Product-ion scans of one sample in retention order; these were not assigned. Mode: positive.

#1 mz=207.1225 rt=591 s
moz: [166.100, 190.089, 191.081]
intensity: [77, 54, 100]

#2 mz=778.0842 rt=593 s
moz: [87.048, 117.086, 125.070, 173.146, 201.167, 249.211, 256.171, 289.235, 295.934, 297.926, 315.939, 317.941, 318.923, 327.981, 387.274, 429.946, 449.939, 469.968, 561.974, 581.979, 636.978, 693.988, 694.982, 695.017, 717.199, 736.042, 737.505, 778.082]
intensity: [9, 13, 6, 11, 8, 13, 8, 7, 7, 9, 16, 14, 10, 7, 10, 13, 8, 8, 19, 12, 7, 100, 20, 9, 7, 40, 7, 57]

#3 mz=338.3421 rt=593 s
moz: [155.141, 175.138, 178.064, 219.209, 224.094, 245.108, 297.975, 321.319, 323.285, 336.317, 338.337]
intensity: [19, 5, 22, 15, 8, 13, 14, 17, 16, 21, 100]

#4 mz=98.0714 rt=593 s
moz: [97.070, 98.071, 98.551]
intensity: [3, 100, 2]

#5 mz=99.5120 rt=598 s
moz: [88.007, 92.949, 94.943, 97.011, 98.006]
intensity: [27, 49, 80, 100, 36]

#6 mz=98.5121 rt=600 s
moz: [87.004, 92.948, 97.008]
intensity: [100, 19, 21]

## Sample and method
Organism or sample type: Homo sapiens
MS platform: maXis
Preparation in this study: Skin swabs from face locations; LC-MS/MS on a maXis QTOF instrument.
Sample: treatment: Colgate facial cleanser; material: facial skin swab; time: day 14, 0 hours after use
Project: Colgate facial cleanser longitudinal study Skin samples
Keywords: Facial cleanser, skin, temporal
